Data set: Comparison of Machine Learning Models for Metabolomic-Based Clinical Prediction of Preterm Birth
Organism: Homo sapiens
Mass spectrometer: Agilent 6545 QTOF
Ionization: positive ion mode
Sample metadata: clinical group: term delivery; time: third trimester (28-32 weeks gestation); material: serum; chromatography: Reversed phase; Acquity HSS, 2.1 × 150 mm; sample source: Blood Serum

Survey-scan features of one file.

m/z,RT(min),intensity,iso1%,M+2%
89.070,1.29,3.4e3,-,-
172.040,1.29,8.0e2,-,-
185.041,1.29,7.5e2,-,-
119.036,1.29,7.3e2,-,-
141.065,1.29,6.8e2,-,-
261.093,1.29,1.2e3,-,-
193.973,1.31,1.5e3,-,-
234.999,1.31,1.2e3,-,-
226.068,1.31,5.9e2,-,-
138.052,1.31,1.7e3,-,-
337.040,1.31,8.5e2,-,-
176.029,1.31,8.0e2,-,-
159.062,1.32,4.5e3,-,-
244.993,1.33,2.5e3,-,-
156.138,1.34,4.1e3,-,-
229.068,1.37,2.6e3,-,-
200.089,1.38,3.4e3,9,-
213.036,1.38,1.7e3,-,-
112.530,1.41,6.0e2,-,-
137.019,1.42,7.0e2,-,-
269.053,1.43,7.3e2,-,-
188.000,1.44,7.1e2,-,-
94.504,1.44,6.3e2,-,-
244.079,1.45,1.5e3,-,-
219.017,1.46,6.4e2,-,-
172.058,1.47,2.1e3,-,-
86.517,1.47,1.6e3,-,-
182.985,1.47,1.2e3,-,-
117.054,1.47,6.6e2,-,-
133.033,1.48,1.8e3,-,-
249.028,1.49,1.0e3,-,-
225.058,1.49,9.5e2,-,-
146.117,1.49,6.5e2,-,-
224.127,1.50,1.3e3,-,-
215.088,1.51,1.4e3,-,-
162.997,1.51,9.0e2,-,-
175.059,1.51,6.6e2,-,-
213.123,1.52,1.8e3,18,-
276.143,1.53,3.6e3,16,-
196.097,1.53,7.1e2,-,-
240.122,1.53,7.3e2,-,-
291.069,1.54,8.2e2,-,-
176.030,1.54,8.1e2,-,-
250.104,1.55,1.7e3,-,-
243.083,1.55,1.6e3,-,-
216.054,1.55,1.2e3,-,-
316.135,1.56,1.8e3,-,-
365.140,1.56,1.7e3,34,-
327.190,1.56,1.3e3,21,-
282.190,1.56,1.1e3,-,-
176.066,1.57,2.8e3,-,-
242.099,1.57,7.9e2,-,-
312.119,1.57,7.7e2,-,-
154.084,1.58,2.1e3,-,-
280.091,1.58,8.1e2,-,-
152.031,1.58,7.8e2,-,-
109.076,1.58,2.0e3,-,-
128.070,1.59,3.6e3,9,-
108.042,1.59,3.6e3,-,-
261.093,1.59,3.5e3,26,-
148.096,1.59,1.3e3,-,-
163.047,1.60,9.9e2,-,-
102.127,1.60,1.6e3,-,-
170.078,1.62,1.8e3,-,-
212.088,1.62,2.4e3,-,-
234.133,1.62,1.1e3,-,-
260.112,1.63,1.1e3,-,-
256.078,1.63,7.0e2,-,-
167.079,1.64,1.1e3,-,-
124.075,1.64,8.5e2,-,-
189.073,1.65,3.8e3,7,-
159.065,1.65,6.8e2,-,-
155.118,1.66,8.7e2,-,-
252.089,1.66,8.1e2,-,-
241.068,1.68,1.4e3,-,-
122.964,1.69,8.8e2,-,-
203.088,1.70,9.8e2,-,-
242.063,1.71,7.1e2,-,-
152.069,1.72,2.3e3,-,-
204.123,1.72,1.3e3,-,-
164.107,1.72,6.6e2,-,-
245.099,1.73,3.1e3,-,-
153.065,1.73,2.4e3,-,-
203.052,1.73,1.8e3,-,-
185.078,1.73,1.5e3,-,-
146.117,1.73,1.1e3,-,-
225.123,1.73,9.6e2,-,-
229.086,1.73,6.8e2,-,-
88.076,1.73,1.4e3,-,-
211.057,1.73,1.1e3,-,-
98.025,1.74,8.2e2,-,-
200.127,1.74,1.2e3,-,-
318.151,1.74,8.0e2,-,-
165.063,1.74,6.2e2,-,-
184.058,1.75,3.9e3,-,-
201.073,1.75,1.7e3,-,-
245.062,1.76,7.8e2,-,-
200.089,1.76,6.4e2,-,-
175.059,1.77,3.4e3,11,-
162.036,1.77,1.3e3,-,-
213.073,1.77,1.2e3,-,-
168.035,1.77,7.2e2,-,-
237.034,1.78,2.2e3,-,-
253.065,1.78,1.0e3,-,-
217.038,1.78,9.4e2,-,-
169.025,1.78,6.1e2,-,-
113.963,1.79,3.8e3,-,-
72.937,1.79,1.7e3,-,-
133.051,1.79,1.2e3,-,-
107.541,1.79,1.0e3,-,-
104.025,1.79,9.6e2,-,-
205.997,1.79,8.0e2,-,-
107.966,1.79,6.4e2,-,-
281.053,1.79,6.3e2,-,-
87.028,1.79,5.9e2,-,-
395.058,1.79,3.4e3,12,-
164.920,1.79,9.2e2,-,-
219.053,1.79,9.1e2,-,-
521.087,1.79,6.9e2,-,-
127.036,1.79,6.8e2,-,-
233.995,1.79,6.7e2,-,-
320.025,1.79,6.3e2,-,-
337.016,1.79,6.2e2,-,-
98.014,1.79,6.1e2,-,-
155.068,1.80,4.2e3,7,-
154.047,1.80,3.5e3,10,-
131.001,1.80,2.8e3,-,-
293.053,1.80,2.3e3,-,-
97.991,1.80,2.1e3,-,-
190.045,1.80,1.7e3,-,-
69.033,1.80,1.5e3,-,-
56.964,1.80,1.2e3,-,-
193.997,1.80,1.2e3,-,-
288.074,1.80,9.4e2,-,-
262.013,1.80,8.6e2,-,-
225.054,1.80,8.4e2,-,-
88.932,1.80,8.1e2,-,-
135.536,1.80,8.0e2,-,-
241.026,1.80,7.5e2,-,-
166.017,1.80,3.3e3,-,-
275.047,1.80,2.6e3,-,-
184.027,1.80,2.4e3,-,-
361.076,1.80,1.5e3,-,-
351.095,1.80,1.2e3,-,-
210.988,1.80,1.1e3,-,-
69.515,1.80,1.0e3,-,-
373.077,1.80,1.0e3,-,-
115.075,1.80,8.9e2,-,-
233.059,1.80,8.8e2,-,-
354.007,1.80,8.7e2,-,-
126.530,1.80,6.7e2,-,-
115.023,1.80,5.9e2,-,-
229.038,1.80,5.9e2,-,-
101.950,1.81,1.4e3,-,-
143.001,1.81,1.4e3,-,-
339.095,1.81,6.9e2,-,-
109.023,1.81,1.3e3,-,-
181.989,1.81,1.2e3,-,-
190.107,1.81,6.4e2,-,-
230.033,1.82,6.2e2,-,-
216.123,1.83,9.5e2,-,-
233.099,1.84,7.3e2,-,-
303.036,1.84,6.8e2,-,-
203.139,1.84,2.4e3,-,-
299.106,1.84,1.1e3,-,-
293.090,1.85,3.8e3,11,-
252.038,1.86,1.8e3,-,-
284.112,1.86,1.4e3,-,-
168.122,1.86,1.1e3,-,-
141.049,1.86,7.5e2,-,-
89.059,1.86,6.8e2,-,-
189.051,1.86,1.2e3,-,-
217.097,1.87,1.5e3,-,-
125.068,1.88,8.1e2,-,-
291.073,1.89,5.9e2,-,-
297.090,1.89,9.4e2,-,-
103.086,1.89,8.8e2,-,-
143.068,1.90,3.4e3,-,-
255.083,1.90,8.2e2,-,-
102.014,1.91,7.4e2,-,-
157.046,1.91,1.3e3,-,-
176.128,1.92,3.6e3,9,-
137.998,1.92,1.0e3,-,-
259.078,1.93,4.0e3,-,-
90.091,1.93,1.5e3,-,-
145.035,1.93,7.5e2,-,-
116.016,1.94,2.7e3,-,-
293.146,1.94,1.1e3,-,-
171.020,1.95,2.4e3,-,-
202.107,1.95,8.9e2,-,-
235.034,1.95,1.4e3,-,-
185.041,1.95,8.0e2,-,-
223.105,1.96,1.9e3,-,-
210.073,1.96,7.9e2,-,-
99.033,1.96,6.6e2,-,-
139.033,1.97,2.1e3,-,-
303.103,1.97,1.1e3,-,-
315.041,1.97,6.0e2,-,-
93.010,1.97,9.5e2,-,-
237.084,1.98,7.9e2,-,-
359.067,1.98,5.8e2,-,-
343.171,1.99,1.6e3,-,-
231.017,1.99,1.0e3,-,-
231.083,1.99,2.4e3,-,-
277.058,1.99,6.9e2,-,-
200.089,1.99,6.3e2,-,-
167.002,2.00,1.3e3,-,-
166.040,2.00,1.0e3,-,-
184.094,2.00,1.0e3,-,-
181.057,2.00,7.4e2,-,-
113.523,2.01,2.5e3,-,-
245.062,2.01,1.9e3,-,-
100.075,2.01,1.9e3,-,-
223.082,2.01,1.4e3,-,-
192.032,2.01,7.7e2,-,-
172.133,2.01,3.1e3,-,-
204.123,2.02,2.5e3,12,-
225.073,2.02,6.1e2,-,-
154.047,2.03,2.3e3,-,-
183.062,2.03,1.3e3,-,-
90.008,2.03,6.9e2,-,-
242.063,2.03,6.5e2,-,-
141.958,2.03,4.0e3,-,-
273.093,2.03,1.4e3,-,-
182.079,2.04,1.1e3,-,-
395.150,2.04,8.7e2,-,-
253.117,2.05,1.3e3,-,-
190.144,2.05,6.5e2,-,-
239.077,2.06,1.3e3,-,-
195.063,2.06,6.8e2,-,-
88.076,2.08,8.9e2,-,-
83.085,2.08,6.5e2,-,-
104.008,2.09,6.7e2,-,-
188.128,2.11,7.3e2,-,-
262.127,2.11,1.6e3,-,-
200.060,2.12,8.6e2,-,-
122.096,2.13,1.0e3,-,-
246.133,2.13,8.7e2,-,-
159.065,2.14,1.2e3,-,-
132.003,2.15,3.7e3,-,-
97.969,2.15,6.9e2,-,-
166.047,2.15,6.8e2,-,-
158.026,2.16,8.3e2,-,-
156.026,2.16,7.4e2,-,-
198.073,2.17,1.7e3,-,-
248.112,2.17,6.1e2,-,-
168.063,2.18,4.2e3,7,-
156.063,2.18,1.1e3,-,-
289.124,2.20,1.8e3,16,-
187.093,2.20,1.1e3,-,-
101.059,2.21,1.5e3,-,-
210.073,2.22,7.8e2,-,-
227.052,2.22,6.2e2,-,-
124.028,2.23,2.5e3,-,-
299.047,2.23,1.2e3,-,-
99.044,2.24,3.1e3,-,-
277.065,2.24,1.2e3,-,-
212.000,2.24,8.8e2,-,-
98.518,2.24,1.9e3,-,-
247.048,2.24,1.5e3,-,-
139.036,2.25,3.1e3,-,-
136.028,2.25,8.6e2,-,-
162.022,2.26,6.7e2,-,-
157.047,2.28,3.5e3,-,-
240.083,2.28,1.1e3,-,-
204.123,2.28,9.4e2,-,-
137.059,2.28,6.6e2,-,-
193.045,2.29,7.9e2,-,-
81.520,2.31,1.2e3,-,-
113.059,2.31,6.9e2,-,-
180.062,2.34,8.1e2,-,-
247.128,2.34,6.3e2,-,-
143.067,2.35,4.3e3,-,-
158.081,2.36,6.4e2,-,-
152.069,2.37,1.9e3,-,-
237.109,2.37,1.3e3,-,-
149.020,2.37,7.5e2,-,-
203.088,2.37,4.3e3,9,-
156.063,2.39,2.1e3,-,-
177.948,2.40,6.3e2,-,-
68.993,2.40,3.1e3,-,-
242.099,2.40,7.9e2,-,-
188.123,2.40,7.1e2,-,-
228.084,2.42,1.8e3,-,-
158.003,2.42,1.2e3,-,-
246.102,2.43,1.1e3,-,-
142.938,2.44,6.1e2,-,-
157.096,2.45,4.4e3,-,-
111.091,2.45,2.6e3,-,-
188.128,2.45,9.0e2,-,-
195.082,2.46,9.1e2,-,-
239.138,2.46,6.6e2,-,-
136.075,2.47,5.9e2,-,-
229.104,2.48,7.8e2,-,-
139.095,2.48,8.2e2,-,-
126.055,2.48,7.4e2,-,-
141.052,2.48,7.0e2,-,-
203.022,2.49,6.3e2,-,-
202.143,2.49,1.6e3,-,-
163.034,2.50,2.6e3,-,-
260.148,2.50,1.2e3,-,-
256.115,2.50,6.6e2,-,-
209.092,2.50,2.5e3,-,-
245.062,2.50,8.0e2,-,-
223.082,2.52,1.0e3,-,-
187.093,2.52,4.2e3,11,-
216.123,2.52,7.3e2,-,-
215.052,2.53,2.8e3,-,-
305.084,2.54,7.9e2,-,-
319.098,2.55,9.1e2,-,-
167.067,2.57,1.6e3,-,-
102.046,2.57,7.3e2,-,-
131.048,2.58,4.0e3,-,-
243.083,2.58,2.2e3,-,-
91.054,2.58,1.9e3,-,-
77.038,2.58,1.8e3,-,-
107.049,2.58,3.5e3,-,-
323.156,2.58,2.6e3,15,-
250.038,2.58,6.8e2,-,-
149.059,2.59,3.1e3,-,-
188.068,2.59,2.4e3,-,-
210.049,2.59,1.5e3,-,-
93.070,2.59,1.2e3,-,-
282.119,2.59,1.5e3,18,-
273.093,2.60,9.1e2,-,-
471.229,2.60,1.8e3,-,-
105.070,2.60,9.3e2,-,-
211.057,2.61,1.1e3,-,-
225.123,2.61,1.4e3,-,-
305.146,2.62,4.1e3,15,-
328.137,2.62,1.3e3,-,-
118.046,2.62,6.1e2,-,-
189.043,2.63,1.7e3,-,-
175.107,2.63,1.2e3,-,-
92.535,2.63,7.9e2,-,-
87.080,2.63,7.0e2,-,-
227.089,2.64,2.8e3,-,-
200.061,2.65,7.5e2,-,-
184.027,2.66,7.0e2,-,-
113.059,2.66,6.3e2,-,-
187.058,2.66,9.6e2,-,-
221.126,2.67,6.2e2,-,-
310.127,2.67,5.9e2,-,-
90.028,2.68,8.0e2,-,-
203.052,2.69,3.3e3,-,-
214.076,2.70,2.7e3,-,-
221.039,2.70,7.4e2,-,-
158.117,2.70,3.6e3,-,-
159.065,2.70,1.3e3,-,-
116.070,2.70,5.9e2,-,-
173.080,2.72,1.6e3,-,-
114.091,2.72,1.3e3,-,-
204.123,2.72,1.1e3,-,-
285.177,2.73,1.2e3,20,-
90.091,2.74,2.3e3,-,-
261.058,2.74,9.8e2,-,-
133.105,2.75,1.1e3,-,-
239.077,2.75,6.4e2,-,-
303.103,2.77,2.1e3,13,-
192.062,2.77,2.5e3,-,-
270.144,2.77,7.3e2,-,-
274.127,2.78,9.6e2,-,-
180.102,2.79,9.1e2,-,-
231.083,2.80,1.8e3,-,-
186.073,2.80,9.0e2,-,-
187.094,2.80,8.6e2,-,-
139.075,2.80,7.4e2,-,-
240.122,2.80,6.5e2,-,-
169.083,2.80,9.1e2,-,-
181.094,2.81,1.4e3,-,-
205.044,2.81,2.7e3,-,-
120.531,2.81,1.3e3,-,-
125.059,2.82,1.3e3,-,-
195.063,2.82,1.7e3,-,-
164.068,2.82,6.0e2,-,-
185.041,2.83,2.7e3,-,-
269.148,2.84,8.6e2,-,-
186.956,2.84,6.3e2,-,-
125.986,2.85,4.0e3,-,-
155.118,2.85,1.3e3,-,-
154.047,2.86,2.8e3,-,-
334.172,2.86,1.2e3,-,-
224.126,2.86,9.5e2,-,-
239.088,2.86,7.2e2,-,-
321.141,2.86,1.1e3,-,-
216.123,2.87,2.5e3,-,-
147.053,2.87,3.1e3,-,-
182.079,2.87,1.0e3,-,-
299.159,2.87,6.5e2,-,-
218.175,2.88,2.2e3,-,-
320.157,2.88,1.3e3,-,-
123.091,2.88,9.6e2,-,-
130.065,2.89,8.3e2,-,-
284.111,2.89,8.7e2,-,-
171.062,2.90,3.2e3,-,-
245.099,2.90,3.0e3,11,-
207.087,2.90,2.5e3,21,-
224.089,2.90,9.5e2,-,-
281.115,2.90,6.0e2,-,-
201.073,2.91,2.7e3,-,-
